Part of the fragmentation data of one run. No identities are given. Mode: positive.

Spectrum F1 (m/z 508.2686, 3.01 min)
strong (>30%): 508.2690
medium (5-30%): 397.6943
weak (<5%): 274.1310 196.1130 341.1485 501.2715 121.0372 308.1731 398.1995 307.6693 440.2257 502.2805 292.1479 355.1438 309.1394 289.0898 222.1324 362.1699 398.6968 278.1534 168.0791 308.6693 334.6950 505.1966 355.6533 364.2203 359.1339 245.0785 348.6894 230.1414 219.1006 362.6726 418.1882 505.2972 341.0875 506.1220

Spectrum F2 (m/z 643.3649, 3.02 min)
strong (>30%): 142.0622 114.0642 324.2180
medium (5-30%): 211.1264 255.1555 220.0796 192.0832 196.1145 515.3183 325.2203 402.2323 143.0652 516.3220 195.1301 115.0672 154.1359
weak (<5%): 208.0246 274.1281 212.1310 289.1401 164.0847 256.1602 305.1753 227.1583 446.2575 126.0295 86.0649 193.0835 403.2398 221.0838 183.1306 197.1181 517.3246 290.1446 641.3196 326.2253

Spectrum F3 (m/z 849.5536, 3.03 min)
strong (>30%): 335.2232 222.1320
medium (5-30%): 336.2257 223.1349 274.1315
weak (<5%): 194.1347 337.2282 545.3692 849.5516 324.2185 508.2706 628.4022 546.3701 224.1370 437.3054 629.4050 515.3203 220.0799

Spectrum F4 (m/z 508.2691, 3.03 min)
strong (>30%): 508.2680
medium (5-30%): 397.6909 307.6712
weak (<5%): 506.1216 398.1941 274.1292 341.1511 355.1543 196.1164 501.2655 286.1475 505.2405 440.2227 245.0809 398.6944 115.0240 121.0423 109.0755 117.0421 161.0393 355.6577 364.7143 506.2762 222.1324 335.2010 409.2137 136.0587 465.2376 217.0837 107.0569 269.0867 309.1398 475.1733 157.0781 341.0877 197.1151

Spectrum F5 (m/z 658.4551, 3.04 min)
strong (>30%): 222.1317 335.2225
medium (5-30%): 336.2228 223.1358 194.1326 375.0966 655.3812 288.1796 357.0818 438.3122 196.1180
weak (<5%): 347.1377 274.1218

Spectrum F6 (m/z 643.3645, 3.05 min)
strong (>30%): 142.0620 324.2162 114.0634
medium (5-30%): 211.1273 255.1551 220.0783 143.0646 196.1143 192.0826 515.3227 154.1364 641.3420 402.2332 325.2197 516.3205 86.0655 197.1157 305.1708 289.1427 205.0809 208.0260 274.1244 641.2410
weak (<5%): 212.1287 117.0450 221.0840 115.0650 640.3406 169.0787 217.0771 195.1303

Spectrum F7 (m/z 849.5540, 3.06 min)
strong (>30%): 335.2234 222.1331
medium (5-30%): 336.2244 223.1355
weak (<5%): 515.3150 545.3633

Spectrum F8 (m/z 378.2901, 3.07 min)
strong (>30%): 378.2897
medium (5-30%): 117.0430 376.2445 148.9981 91.0238 229.0863 138.1040 217.0851 245.0809
weak (<5%): 376.3090 184.1121 173.1117 115.0283 191.0346 166.1018 244.1024 193.0830

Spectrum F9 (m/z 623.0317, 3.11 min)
strong (>30%): 623.0320 540.0043 477.9856 558.0154
medium (5-30%): 475.9900 393.9636 455.9831 413.9698 415.9664 331.9439 541.0081 351.9517 289.9308 457.9790 269.9231 353.9467
weak (<5%): 290.9149 287.9349 291.9265 329.9486 373.9566 478.9825 125.9651 395.9616 333.9391 559.0178

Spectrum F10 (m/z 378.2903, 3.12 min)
strong (>30%): 378.2903
medium (5-30%): 173.1108 245.0805 376.2450 166.1021 231.0640 131.0243 105.0426 95.0556 346.2585 184.1123 131.0616 215.0623
weak (<5%): 129.0456 217.0857 93.0389 341.1236 147.0945 375.2421 267.0992 117.0450

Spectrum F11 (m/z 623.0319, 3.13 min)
strong (>30%): 623.0316 540.0037 477.9856 558.0151
medium (5-30%): 393.9636 475.9892 455.9829 413.9715 415.9666 331.9445 541.0068 351.9515 289.9306 457.9784
weak (<5%): 353.9478 269.9236 290.9169 333.9398 395.9600 125.9661 478.9845 291.9263 287.9345 373.9571 311.9363 329.9491

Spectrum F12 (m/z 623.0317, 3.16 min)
strong (>30%): 623.0317 540.0041 477.9858
medium (5-30%): 558.0145 475.9897 393.9635 455.9826 413.9702 415.9666 331.9443 541.0063 351.9518 289.9319
weak (<5%): 457.9789 353.9478 478.9834 329.9471 269.9252 290.9157 395.9590

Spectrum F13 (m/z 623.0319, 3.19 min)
strong (>30%): 623.0316 540.0040 477.9850
medium (5-30%): 558.0151 475.9895 393.9626 455.9828 413.9709 415.9659 541.0068 331.9441 351.9510
weak (<5%): 289.9310 457.9775 269.9227 329.9485 353.9463

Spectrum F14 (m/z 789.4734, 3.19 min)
strong (>30%): 789.4737
medium (5-30%): 417.2664 729.4511 730.4591
weak (<5%): 414.2574 470.3195 329.1983 428.2717 512.3703 456.3041 651.4690 418.2689 710.4833 709.4755 316.1881 357.2414 415.2599 384.2437 731.4601 442.2897 711.4873 471.3214 566.4106 400.2375 538.3840 285.1693 498.3532 429.2749 431.2864 760.4645 330.1988 301.1680 343.2157 680.4656 361.2394 484.3408

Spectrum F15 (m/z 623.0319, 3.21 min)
strong (>30%): 623.0318 540.0043 477.9854
medium (5-30%): 558.0150 393.9634 475.9897 455.9825 415.9671 413.9701 331.9436 541.0070 351.9504 289.9308 457.9786
weak (<5%): 269.9232 353.9468 333.9395 287.9349 373.9577 125.9654 329.9489 290.9156

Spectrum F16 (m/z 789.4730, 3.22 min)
strong (>30%): 789.4730
medium (5-30%): 417.2668 729.4510 730.4521
weak (<5%): 414.2556 428.2715 456.3033 329.1994 418.2709 651.4700 710.4850 357.2434 512.3710 470.3214 709.4792 384.2443 484.3374 431.2841 731.4574 285.1717 498.3525 566.4191 538.3882 415.2625 316.1920 136.0493 679.4656 759.4618 318.1925 711.4836 487.3114 442.2896 301.1662 695.4596 361.2384 652.4720

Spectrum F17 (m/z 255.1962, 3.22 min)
strong (>30%): 173.1115 131.0601 185.1121 143.0619
medium (5-30%): 129.0441 132.0635 128.0367 174.1138 117.0421 186.1155 171.0952 157.0784 144.0656 159.0968 91.0248
weak (<5%): 133.0738 199.1288 169.0795 142.0547 183.0957 105.0407 115.0274 119.0579 158.0873 187.0946 187.1169

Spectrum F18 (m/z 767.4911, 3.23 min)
strong (>30%): 264.2183 324.2419 685.4248 325.2422 207.1572 625.4054 369.2118 703.4356
medium (5-30%): 686.4303 568.3433 641.4571 643.4177 581.4293 540.3467 265.2219 195.0824 626.4030 282.2316 644.4160 704.4426 346.2615 569.3527 582.4339 131.0587 107.0587 687.4319 541.3552 642.4568 133.0766 153.0677 317.2000 149.0730 167.0844 326.2415 370.2142 316.2174

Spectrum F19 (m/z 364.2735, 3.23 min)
strong (>30%): 234.1307
medium (5-30%): 215.0670 205.0826 235.1311 105.0398 248.1476 233.0804 122.0328 117.0436 234.0805 173.1116
weak (<5%): 164.0819 284.2830 109.0216 264.2148 198.0176 346.2581 136.0485 179.0890 275.1371 115.0262 191.0673 133.0406

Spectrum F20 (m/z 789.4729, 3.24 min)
strong (>30%): 789.4731
medium (5-30%): 417.2657 729.4506 730.4543 414.2552
weak (<5%): 418.2674 428.2702 470.3204 512.3680 456.3062 651.4691 357.2434 709.4785 329.1986 431.2822 384.2426 285.1718 538.3826 442.2850 710.4813 415.2598 649.4551 731.4561 679.4656 316.1895 498.3549 457.3067 301.1652 513.3705 695.4576 484.3356 566.4140 361.2363 318.1935 759.4584 471.3268

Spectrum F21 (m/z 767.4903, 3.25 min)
strong (>30%): 264.2184 324.2408 685.4215 325.2397
medium (5-30%): 207.1559 703.4352 625.4042 643.4139 540.3496 568.3470 641.4534 581.4298 369.2101 195.0827 282.2290 252.1258 346.2604 265.2220 418.2586 686.4350 626.4105 541.3538 451.3265 338.2372 704.4352 569.3447 317.2004 208.1563 370.2174 131.0594 189.1437 153.0691 133.0758 642.4547 121.0746 316.2128

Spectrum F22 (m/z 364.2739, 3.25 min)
strong (>30%): 234.1304 215.0684
medium (5-30%): 205.0851 117.0431 235.1351 346.2639 141.0152 234.0771 135.0181 109.0225 133.0395 230.0924 199.0555
weak (<5%): 190.0598 233.0818 135.0885 153.0724

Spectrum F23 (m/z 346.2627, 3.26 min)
strong (>30%): 346.2629
medium (5-30%): 105.0405 289.1094 103.0268 117.0437
weak (<5%): 191.0666 240.0720 211.0567 115.0251 135.0571 106.0452 183.0518

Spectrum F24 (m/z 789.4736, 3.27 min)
strong (>30%): 789.4734
medium (5-30%): 417.2665 729.4515 414.2550 418.2687
weak (<5%): 730.4548 470.3198 456.3063 384.2428 428.2722 512.3684 357.2402 301.1666 415.2592 329.2010 498.3527 285.1714 431.2832 400.2372 731.4561 709.4796 651.4669 759.4671 710.4852 538.3873 566.4192 318.1920 649.4537 652.4749 419.2741 397.2334 316.1891 385.2538 442.2912 457.3111 259.1541

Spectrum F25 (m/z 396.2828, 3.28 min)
strong (>30%): 187.0923
medium (5-30%): 213.1092 227.1260 171.0590 269.1762 188.0962 214.1128
weak (<5%): 199.0925 396.2819 228.1302 270.1834 143.0627 172.0629 226.1208 133.0760 157.0412 185.0738 100.0816 227.1631 117.0456 115.9307

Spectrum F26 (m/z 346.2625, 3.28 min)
strong (>30%): 346.2612
medium (5-30%): 105.0419 135.0544 289.1100 117.0413 129.0427 253.0868 178.0566
weak (<5%): 211.0561 230.0916 315.1262

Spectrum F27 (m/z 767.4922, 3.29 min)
strong (>30%): 264.2189 324.2418 685.4263 207.1564 325.2405 703.4368 625.4020 686.4301
medium (5-30%): 369.2132 451.3228 643.4155 338.2353 265.2171 568.3427 211.1285 581.4328 641.4506 131.0602 189.1444 418.2616 282.2305 626.4009 252.1268 582.4341 195.0807 642.4583 139.0855 540.3529 704.4349 213.0916 346.2610 687.4365 370.2110 550.3296 149.0712 668.4266

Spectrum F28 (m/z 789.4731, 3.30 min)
strong (>30%): 789.4719
medium (5-30%): 417.2671 729.4516 730.4586 418.2692
weak (<5%): 456.3058 357.2435 414.2560 470.3201 512.3684 329.1985 428.2744 285.1700 136.0499 709.4826 431.2787 759.4687 566.4156 710.4927 415.2654 442.2863 513.3698 301.1661 384.2451 344.2180 651.4708 484.3321 498.3550 538.3763 361.2373 419.2719 649.4534 695.4639 429.2772 487.3188 346.2628

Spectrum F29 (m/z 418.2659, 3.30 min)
strong (>30%): 418.2648
medium (5-30%): 313.1471 105.0415 391.1967
weak (<5%): 314.1509 416.2994 114.1009 135.0551 119.0579 235.0933 107.0197 392.2017

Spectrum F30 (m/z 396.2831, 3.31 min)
strong (>30%): 187.0923
medium (5-30%): 227.1263 213.1099 269.1760 188.0953 171.0589 270.1822 199.0925 117.0419 315.9890
weak (<5%): 396.2886 228.1275 394.3388 214.1143 172.0611 173.0733 145.0393 115.9306 105.0401 226.1155 119.0225 133.0428 209.1185 129.0434 131.0623 159.0942 167.0655 200.1009 337.1432 353.1703 245.0784 150.0032 133.9428 146.0416

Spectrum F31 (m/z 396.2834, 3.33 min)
strong (>30%): 187.0924
medium (5-30%): 213.1099 227.1265 269.1761 188.0965 171.0600 396.2805 315.9932
weak (<5%): 394.3408 214.1135 117.0435 228.1294 199.0915 172.0654 201.1070 316.9994 270.1794 105.0426 226.1159 145.0806 200.1001 129.0430 133.9444 215.0705 163.0153 353.1912 209.1123 131.0257 159.0952 257.2098

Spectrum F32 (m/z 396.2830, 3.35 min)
strong (>30%): 187.0922
medium (5-30%): 188.0954 213.1092 227.1275 171.0587 269.1772 199.0940
weak (<5%): 315.9933 214.1141 396.2817 270.1793 228.1272 117.0430 394.3429 100.0825 159.0960 200.0959 189.1018 157.0436 163.0164 105.0394 226.1178 217.0853 129.0448 245.0799 157.0795 355.2174 205.9905 229.0860 119.0573 261.0772 93.0398 131.0221 267.1613 107.0577

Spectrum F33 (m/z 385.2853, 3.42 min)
strong (>30%): 385.2844
medium (5-30%): 117.0428 233.0816 215.0671
weak (<5%): 179.0646 193.0815 205.0815 105.0421

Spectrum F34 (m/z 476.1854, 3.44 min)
strong (>30%): 208.0243 175.0911 163.9945 135.9972
medium (5-30%): 151.9927 209.0279 117.0419 138.0123 176.0939 147.0942 135.0555 474.2707 162.0184
weak (<5%): 93.0390 164.9992 107.0558 121.0387

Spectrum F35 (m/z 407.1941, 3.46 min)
strong (>30%): 105.0414 105.0049
medium (5-30%): 303.1255 251.0916 407.1952 329.1445 106.0447 225.0753 106.0074 117.0415
weak (<5%): 103.0245 252.0953 304.1302 199.0542 226.0793 79.0221 95.0189 217.0883 253.1043 149.0335 231.0634 121.0730 77.0040 131.0598 345.1160 233.0751 314.1505 405.2146 109.0704 129.0449

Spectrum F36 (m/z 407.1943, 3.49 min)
strong (>30%): 105.0050 105.0412
medium (5-30%): 303.1261 407.1941 251.0919 106.0443 106.0080 225.0741 329.1453 304.1294
weak (<5%): 77.0069 252.0945 103.0248 199.0560 226.0780 330.1446 173.0404 79.0217 305.1337 95.0188 147.0218 104.0302

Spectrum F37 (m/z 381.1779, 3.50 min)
strong (>30%): 117.0428
medium (5-30%): 115.0252 229.0833 219.0997 247.0958 245.0819 131.0236 91.0240 119.0587 129.0438 215.0687 118.0456 131.0603 184.1158 362.3335
weak (<5%): 230.0924 345.1581 221.1118 246.0795 166.1028 218.0818

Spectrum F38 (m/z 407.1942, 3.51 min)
strong (>30%): 105.0048 105.0411
medium (5-30%): 303.1267 251.0917 407.1919 225.0746 106.0448 329.1432 106.0089 103.0260
weak (<5%): 304.1306 252.0953 330.1459 79.0223 226.0812 199.0561 77.0053 95.0199 173.0400 147.0208

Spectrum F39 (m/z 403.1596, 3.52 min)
strong (>30%): 105.0051 105.0413 303.1256
medium (5-30%): 403.1615 251.0900 163.1260 400.2778 257.2120 225.0749 400.3107 329.1418 103.0249 273.2035 401.2788 191.1258 147.0917 274.2067 275.2234 255.1990 318.2328 217.1437 95.0561
weak (<5%): 203.1246 276.2280 119.0586 192.1272 401.2477 218.1428

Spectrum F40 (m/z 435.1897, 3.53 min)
strong (>30%): 105.0050
medium (5-30%): 205.9920 433.2883 105.0416 100.0836 206.9962 135.0545 270.1359 174.0176 167.9727 191.9741 435.1867 433.1380
weak (<5%): 229.0875 106.0462 114.1008 173.0079 145.0421 91.0234 279.0848 117.0423 193.0819 284.0628 135.9946 107.0208

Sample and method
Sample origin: Moorena bouillonii
Instrument: impact HD
Study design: Crude extracts of field-collected -cultured Moorena bouillonii and related Lyngbya cyanobacteria from many tropical sites were profiled by LC-MS/MS for molecular networking. Samples include QC and analysis blanks; sites include shrimp-associated and non-associated collections.
This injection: material: cyanobacterial biomass; latitude and longitude as deposited: 13.44 N, 144.64 E; setting: Guam; extract: dichloromethane-methanol (2:1); shrimp association: nonshrimp
Title: Moorena bouillonii extracts
